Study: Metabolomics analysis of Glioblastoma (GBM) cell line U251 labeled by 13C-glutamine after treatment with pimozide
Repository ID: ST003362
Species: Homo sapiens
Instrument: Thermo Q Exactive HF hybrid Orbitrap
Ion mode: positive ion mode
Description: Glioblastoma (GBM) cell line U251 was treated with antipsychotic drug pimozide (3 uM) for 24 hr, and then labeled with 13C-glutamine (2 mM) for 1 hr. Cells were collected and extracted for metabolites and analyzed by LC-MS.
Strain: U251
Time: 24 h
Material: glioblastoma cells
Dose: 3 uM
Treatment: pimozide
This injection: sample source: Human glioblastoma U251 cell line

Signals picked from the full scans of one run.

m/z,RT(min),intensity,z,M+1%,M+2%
423.274,15.41,4.2e5,2,42,-
465.285,15.47,3.5e5,2,47,-
69.045,15.50,2.7e5,-,-,-
329.156,15.54,4.3e5,1,16,-
445.287,15.55,2.7e5,2,43,-
195.099,15.55,5.4e5,1,9,-
235.154,15.58,1.1e6,1,14,1
101.060,15.58,7.2e5,-,-,-
252.180,15.58,4.6e5,1,14,-
257.136,15.58,3.0e5,-,-,-
487.298,15.59,2.2e5,2,48,-
246.170,15.59,8.8e5,1,13,-
280.151,15.59,6.6e5,1,15,-
251.125,15.59,5.2e5,1,13,-
258.169,15.59,4.9e5,1,15,-
240.159,15.59,2.2e5,1,18,-
229.143,15.60,2.6e5,-,-,-
267.120,15.63,2.2e5,-,-,-
262.164,15.64,2.7e5,1,17,-
467.300,15.66,1.8e5,2,44,-
169.086,15.68,3.5e5,-,-,-
239.127,15.68,3.4e5,-,-,-
109.065,15.68,1.7e5,-,-,-
229.107,15.68,3.4e5,-,-,-
181.086,15.68,2.5e5,-,-,-
256.154,15.68,3.4e5,-,-,-
246.133,15.69,9.0e5,1,13,-
211.096,15.70,2.4e5,-,-,-
228.122,15.70,1.6e5,-,-,-
269.136,15.71,2.3e5,1,15,-
216.159,15.72,2.5e5,-,-,-
255.120,15.72,2.8e5,1,12,-
288.180,15.72,1.7e5,-,-,-
329.156,15.74,4.5e5,1,17,-
130.159,15.76,7.4e5,-,-,-
290.142,15.77,9.1e5,1,14,5
267.157,15.77,2.0e5,1,14,-
250.164,15.80,3.4e5,-,-,-
207.159,15.80,3.8e5,1,9,-
224.185,15.81,1.7e5,-,-,-
237.148,15.82,3.2e5,1,15,-
255.159,15.84,1.6e5,-,-,-
325.161,15.84,2.2e5,1,16,-
264.144,15.85,1.8e5,-,-,-
213.148,15.87,1.8e5,-,-,-
253.141,15.87,2.8e5,1,13,-
227.127,15.89,5.4e5,1,11,-
249.109,15.89,2.1e5,1,17,-
258.169,15.90,2.0e5,1,14,-
218.121,15.93,1.1e6,1,12,5
299.146,15.95,3.2e5,1,14,-
244.154,15.97,5.7e5,-,-,-
254.115,15.97,3.9e5,-,-,-
99.080,15.97,1.8e5,-,-,-
202.143,15.97,1.8e5,-,-,-
170.154,15.98,4.4e5,1,11,-
152.143,15.98,2.9e5,-,-,-
239.126,15.98,7.5e5,1,15,-
276.180,15.99,1.7e5,-,-,-
211.133,16.00,2.5e5,-,-,-
309.226,16.00,1.0e6,1,17,3
326.253,16.00,5.7e5,1,17,-
232.154,16.01,4.4e5,1,13,-
254.136,16.01,2.3e5,-,-,-
299.146,16.04,7.1e5,1,15,-
259.153,16.04,1.8e5,-,-,-
277.164,16.04,1.7e5,-,-,-
231.133,16.04,2.8e5,1,12,-
149.059,16.08,2.3e5,-,-,-
233.078,16.09,4.3e5,1,14,-
331.204,16.09,1.0e6,1,20,3
353.187,16.09,2.2e5,1,18,-
598.838,16.12,3.9e5,2,38,-
797.778,16.12,2.5e5,3,115,-
598.587,16.13,2.9e5,2,110,-
179.106,16.14,2.2e5,-,-,-
310.017,16.17,7.0e5,1,13,9
288.035,16.17,7.3e5,1,13,8
236.164,16.17,3.2e5,1,15,-
197.117,16.17,8.2e5,1,13,-
139.075,16.18,2.2e5,-,-,-
295.151,16.19,2.1e5,1,16,-
273.169,16.19,1.9e5,-,-,-
290.196,16.20,1.9e5,1,18,-
281.136,16.23,2.1e5,1,15,-
343.172,16.23,2.0e5,1,19,-
237.109,16.23,2.6e5,1,12,-
239.127,16.25,1.1e6,1,14,-
243.206,16.26,3.5e5,1,15,-
265.188,16.26,1.8e5,1,17,-
216.159,16.29,5.7e5,-,-,-
199.133,16.29,3.1e5,1,12,-
181.122,16.29,4.5e5,-,-,-
254.175,16.33,1.0e6,1,17,-
255.159,16.34,2.9e5,1,10,-
273.169,16.34,1.8e5,-,-,-
144.174,16.35,2.4e5,-,-,-
716.734,16.38,3.2e5,3,121,-
232.154,16.40,5.6e5,1,13,-
97.065,16.40,5.2e5,1,7,-
